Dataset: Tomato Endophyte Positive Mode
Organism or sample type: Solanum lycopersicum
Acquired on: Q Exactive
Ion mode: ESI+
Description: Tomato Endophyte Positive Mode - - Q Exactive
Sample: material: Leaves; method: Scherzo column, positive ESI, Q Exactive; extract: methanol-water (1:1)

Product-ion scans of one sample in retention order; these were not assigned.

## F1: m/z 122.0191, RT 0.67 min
#peak_mz;rel. int. %
78.9973;4
79.0180;1
80.9452;1
94.0648;2
97.0076;38
99.0033;4
104.0088;1
105.0699;2
110.0125;1
116.9661;15
120.0237;2
122.0192;100

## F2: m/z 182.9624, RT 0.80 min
#peak_mz;rel. int. %
86.9928;3
105.0034;4
116.9883;12
134.9989;100
144.9832;7
153.0095;50
162.9939;90
172.9780;7

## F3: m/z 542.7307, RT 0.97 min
#peak_mz;rel. int. %
122.9245;100
206.8859;58
290.8467;19

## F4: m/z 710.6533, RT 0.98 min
#peak_mz;rel. int. %
122.9245;100
206.8859;57
290.8467;53

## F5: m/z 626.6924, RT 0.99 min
#peak_mz;rel. int. %
122.9245;100
206.8859;55
290.8467;42

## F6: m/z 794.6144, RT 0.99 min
#peak_mz;rel. int. %
122.9245;100
206.8859;61
290.8467;63
374.8094;4
458.7699;3

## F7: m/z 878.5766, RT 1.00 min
#peak_mz;rel. int. %
122.9245;100
179.9825;6
206.8860;67
290.8468;70
374.8088;5
458.7698;8

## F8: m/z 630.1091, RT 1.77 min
#peak_mz;rel. int. %
72.9373;4
90.9477;6
131.9503;7
144.9581;4
149.9609;5
157.9661;10
158.9737;5
161.9611;5
167.9868;5
171.9818;7
175.9767;13
181.9659;5
183.9818;8
187.9772;5
199.9765;36
201.9923;6
211.9763;5
217.9870;12
225.9925;5
227.9715;10
229.9870;8
235.9977;9
253.9867;18
259.9977;5
263.9924;36
265.0003;9
271.9976;7
306.0024;33
318.0028;30
335.0049;6
348.0503;48
361.9929;9
364.0087;54
392.0412;4
394.0557;100
438.0454;49

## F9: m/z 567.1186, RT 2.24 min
#peak_mz;rel. int. %
98.9865;19
116.9971;29
128.0131;7
134.0237;2
135.0077;39
146.0236;16
153.0182;4
159.0189;36
164.0342;2
177.0296;100
189.0295;15
190.9966;2
195.0403;9
200.0458;4
207.0404;4
215.0080;2
219.0515;16
227.9933;4
231.0514;56
244.0352;3
249.0619;8
287.0409;13
288.0247;3
314.0040;3
331.0308;25
332.0158;2
374.0361;7
391.0632;3

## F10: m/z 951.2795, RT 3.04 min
#peak_mz;rel. int. %
158.0754;2
173.0422;3
203.0527;2
305.0826;17
317.0820;3
365.1036;4
414.4455;2
437.3500;2
449.1285;13
479.1390;4
497.1464;22
629.1901;100
805.2253;29
868.3289;2
951.2717;10

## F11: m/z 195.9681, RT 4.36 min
#peak_mz;rel. int. %
91.0541;2
93.0698;4
122.0602;3
136.9306;3
150.0552;3
154.9416;14
168.0656;3
172.9523;100
178.0496;2
190.9251;27
190.9630;44
195.9678;4

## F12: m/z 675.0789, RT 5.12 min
#peak_mz;rel. int. %
84.9597;3
116.9848;2
143.0016;5
144.9805;3
149.0123;7
161.0122;7
162.9910;4
167.0228;2
173.0109;2
182.9965;5
191.0233;3
201.0072;8
217.0384;3
219.0166;2
240.9691;3
246.9576;3
254.9838;3
264.9688;12
282.9792;34
296.9950;6
300.9896;18
339.0059;5
357.0167;77
375.0273;100
398.0427;3
449.0634;9
565.0217;6

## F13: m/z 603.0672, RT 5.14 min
#peak_mz;rel. int. %
84.9600;5
98.9755;7
116.9862;4
131.0020;4
134.9965;4
143.0017;8
144.9812;6
146.9968;3
149.0122;14
161.0123;16
162.9919;7
167.0231;3
173.0124;3
182.9960;6
187.0281;4
191.0229;5
198.9592;3
201.0072;13
217.0384;5
219.0187;3
224.9746;3
240.9691;6
242.9849;5
246.9581;3
246.9809;3
264.9688;17
282.9792;60
296.9942;10
300.9898;29
339.0045;2
357.0165;71
375.0273;100
398.0429;4
511.0175;11
529.0293;7
603.0676;42

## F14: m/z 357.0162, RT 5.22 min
#peak_mz;rel. int. %
84.9598;29
98.9754;26
102.9703;5
116.9860;18
124.9910;7
128.9860;7
131.0017;11
134.9965;7
140.9860;8
143.0017;37
144.9809;18
146.9966;8
149.0123;31
155.0021;5
157.0178;5
158.9967;10
161.0123;43
162.9916;21
167.0228;9
173.0125;10
177.0073;6
182.9966;16
191.0226;8
198.9585;9
201.0072;28
217.0383;9
219.0174;5
224.9742;6
240.9691;10
242.9843;7
246.9582;7
264.9687;30
282.9792;100
296.9945;15
300.9895;53
357.0166;96

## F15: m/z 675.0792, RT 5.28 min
#peak_mz;rel. int. %
84.9599;2
98.9752;2
143.0014;4
144.9813;4
149.0122;6
161.0121;7
162.9915;3
177.0071;2
182.9965;3
191.0229;2
198.9585;2
201.0074;7
217.0385;3
240.9687;4
242.9840;2
264.9684;12
282.9790;34
296.9947;5
300.9896;17
339.0076;5
357.0167;78
375.0273;100
398.0428;3
449.0645;9
565.0226;7

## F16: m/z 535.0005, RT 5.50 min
#peak_mz;rel. int. %
84.9598;17
98.9754;7
102.9704;5
116.9860;13
124.9911;8
133.0173;4
134.9965;19
143.0016;46
144.9810;4
158.9968;4
161.0123;100
162.9916;11
163.0279;6
168.9576;6
177.0072;10
179.0228;13
186.9680;37
186.9916;25
204.9791;16
205.0022;49
211.0280;3
223.0127;34
229.0383;5
248.9917;32
255.0182;4
267.0022;31
273.0279;4
299.0088;4
317.0179;14
335.0282;4
337.0069;5
342.9745;6
361.0131;7
386.9879;6
404.9980;47
423.0084;28

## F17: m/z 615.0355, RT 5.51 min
#peak_mz;rel. int. %
84.9599;18
98.9753;7
100.9910;3
102.9703;5
116.9859;12
124.9910;8
133.0173;4
134.9965;19
143.0016;45
144.9807;4
158.9968;4
161.0123;100
162.9914;11
163.0281;5
177.0073;9
179.0227;13
186.9915;24
205.0021;49
211.0278;3
223.0128;35
229.0383;4
230.9815;4
248.9917;29
255.0174;4
267.0021;25
273.0276;4
299.0072;3
317.0178;14
318.9974;4
335.0276;3
337.0071;4
342.9977;4
361.0081;8
386.9878;4
404.9980;47
423.0085;39

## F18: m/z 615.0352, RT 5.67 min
#peak_mz;rel. int. %
84.9598;16
98.9751;6
100.9909;3
102.9702;5
116.9858;11
119.0015;3
124.9908;7
133.0172;4
134.9964;21
143.0015;43
144.9806;5
158.9964;5
161.0122;100
162.9914;11
163.0276;5
177.0069;10
179.0226;13
186.9912;25
205.0020;48
211.0277;3
223.0126;33
229.0385;5
248.9915;31
255.0168;4
267.0020;29
273.0277;4
299.0074;4
317.0177;13
318.9957;4
335.0280;4
337.0070;5
342.9977;4
361.0082;9
386.9880;5
404.9976;52
423.0082;44

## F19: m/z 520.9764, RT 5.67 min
#peak_mz;rel. int. %
84.9598;15
98.9753;5
102.9702;5
116.9858;11
120.9809;3
124.9910;7
133.0168;4
134.9964;18
143.0016;43
144.9807;3
158.9969;5
161.0122;100
162.9913;12
163.0281;5
172.9530;6
177.0070;14
179.0226;13
186.9911;19
205.0021;48
223.0127;36
229.0372;4
230.9819;3
248.9918;35
255.0163;3
267.0021;38
317.0176;9
318.9955;3
328.9485;12
335.0289;4
337.0088;3
342.9979;3
346.9597;22
361.0090;8
386.9863;4
404.9979;34
423.0083;28

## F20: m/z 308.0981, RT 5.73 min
#peak_mz;rel. int. %
89.0071;5
98.0125;19
101.9969;7
111.0019;31
120.0074;17
129.0183;28
134.0047;18
136.0618;43
139.0023;7
143.0011;10
143.0102;23
144.0073;24
144.9971;5
147.0287;8
153.0127;16
156.9971;35
157.0132;10
158.9956;14
161.0120;13
166.0023;25
167.9997;7
176.0154;12
177.0065;14
179.9997;26
189.0050;100
191.0025;17
198.0101;10
202.9861;7
205.0018;8
212.0078;43
221.0136;8
223.0130;6
248.9915;8
264.1087;6
267.0020;8
308.0984;18

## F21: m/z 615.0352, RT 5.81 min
#peak_mz;rel. int. %
84.9598;17
98.9753;6
100.9909;3
102.9703;5
115.0067;3
116.9859;13
124.9909;7
133.0170;3
134.9965;21
143.0016;44
144.9806;4
158.9964;4
161.0122;100
162.9914;11
163.0278;4
177.0070;10
179.0228;12
186.9914;24
205.0020;51
223.0126;35
229.0380;4
230.9807;3
248.9917;29
255.0170;4
267.0020;26
273.0276;3
299.0070;3
317.0180;12
318.9978;3
335.0280;3
337.0070;4
342.9968;4
361.0082;10
386.9873;5
404.9980;45
423.0083;40

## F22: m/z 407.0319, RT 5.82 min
#peak_mz;rel. int. %
117.0396;28
119.0190;26
127.0240;7
135.0502;15
137.0294;7
143.0187;4
145.0346;100
157.0710;8
159.0503;9
161.0293;4
163.0452;24
171.0139;5
171.0502;9
175.0817;7
183.0503;4
185.0659;30
187.0451;10
189.0243;16
195.0502;30
201.0607;11
207.0349;5
211.0453;15
213.0609;40
215.0162;6
215.0400;7
227.0406;5
229.0558;12
239.0400;25
241.0195;4
255.0340;4
257.0504;24
283.0292;9
301.0397;14
345.0293;4
371.0098;9
389.0211;8

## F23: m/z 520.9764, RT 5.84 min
#peak_mz;rel. int. %
84.9598;16
98.9753;6
102.9706;6
116.9858;12
120.9808;3
124.9906;7
133.0171;4
134.9964;18
143.0017;42
144.9808;4
153.0070;3
158.9971;5
161.0122;100
162.9915;11
172.9535;6
177.0071;14
179.0226;11
181.0017;3
186.9915;19
205.0021;47
223.0128;37
229.0386;3
230.9819;3
248.9917;37
267.0021;35
273.0279;3
317.0175;11
318.9971;4
328.9495;13
337.0070;4
342.9983;4
346.9596;25
361.0090;8
386.9872;3
404.9978;40
423.0081;30

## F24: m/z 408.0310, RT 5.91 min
#peak_mz;rel. int. %
117.0399;21
118.0404;26
119.0189;20
120.0199;27
135.0504;12
136.0509;16
138.0310;8
145.0346;60
146.0358;100
158.0734;13
160.0521;11
163.0458;15
164.0464;30
172.0516;10
176.0831;10
185.0663;11
186.0675;46
188.0469;19
189.0246;11
190.0258;24
195.0505;11
196.0520;41
202.0620;14
208.0365;9
212.0466;19
213.0617;14
214.0627;60
216.0423;9
230.0575;16
240.0422;41
258.0523;40
284.0314;19
302.0421;26
346.0328;8
372.0123;17
390.0231;14

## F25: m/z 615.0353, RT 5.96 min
#peak_mz;rel. int. %
84.9598;15
98.9753;5
100.9908;3
102.9701;4
115.0067;3
116.9858;9
120.9806;3
124.9908;7
133.0170;3
134.9965;19
143.0016;41
144.9808;4
158.9965;4
161.0122;100
162.9914;11
163.0279;5
177.0070;8
179.0226;12
186.9912;23
205.0020;47
211.0272;3
223.0127;31
229.0385;4
230.9809;3
248.9916;28
255.0176;3
267.0021;24
273.0283;4
317.0174;12
318.9967;3
337.0069;4
342.9977;3
361.0080;7
386.9866;4
404.9978;42
423.0080;34

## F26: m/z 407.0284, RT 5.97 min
#peak_mz;rel. int. %
117.0396;25
119.0189;23
127.0238;8
135.0502;15
137.0295;9
145.0346;100
157.0709;9
159.0503;10
161.0296;4
163.0452;25
171.0136;6
171.0500;8
175.0816;7
183.0500;4
185.0658;31
187.0451;10
189.0243;19
195.0501;33
201.0607;11
207.0351;6
211.0451;14
213.0608;41
215.0163;7
215.0401;8
227.0400;6
229.0556;12
239.0399;25
241.0193;4
255.0347;5
257.0504;27
259.0294;4
283.0296;10
301.0399;13
327.0191;5
371.0098;9
389.0202;8

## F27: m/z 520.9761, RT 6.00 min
#peak_mz;rel. int. %
84.9598;18
98.9756;4
100.9906;3
102.9705;4
116.9858;9
120.9812;3
124.9913;6
134.9965;17
143.0016;41
144.9811;3
158.9964;4
161.0122;100
162.9914;10
163.0281;3
172.9541;5
177.0073;11
179.0227;12
186.9911;21
205.0020;40
223.0128;33
248.9916;32
267.0020;35
299.0067;3
317.0176;10
328.9489;13
335.0278;3
337.0085;5
342.9978;4
346.9594;23
361.0071;7
386.9872;4
404.9981;34
423.0084;25

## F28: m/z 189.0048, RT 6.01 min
#peak_mz;rel. int. %
74.9756;3
85.0283;3
87.0077;7
89.0072;19
98.0124;48
101.9967;29
107.0176;7
111.0020;100
112.9992;3
115.0065;4
119.0182;3
120.0073;40
124.9993;7
129.0189;3
132.0072;3
133.0171;10
134.0049;16
135.9919;3
143.0011;3
143.0102;12
144.0071;8
144.9969;7
147.9914;3
153.0129;2
156.9971;21
158.9961;9
160.9754;3
161.0121;12
162.9916;7
165.0218;3
166.0027;3
167.9993;2
177.0070;28
184.9759;6

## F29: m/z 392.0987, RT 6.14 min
#peak_mz;rel. int. %
88.9524;2
147.9657;3
149.0233;7
159.9654;2
184.0403;24
189.9763;2
217.9717;3
230.0459;100
392.0987;57

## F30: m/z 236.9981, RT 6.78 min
#peak_mz;rel. int. %
103.0131;20
115.9642;6
131.0085;2
132.9872;100
133.9748;3
147.0029;10
149.0598;3
156.9875;2
176.9772;3
177.0550;5
190.9520;3
190.9927;2
192.0656;10
194.9886;2
201.9232;2
203.9394;2
213.9221;11
236.9982;36
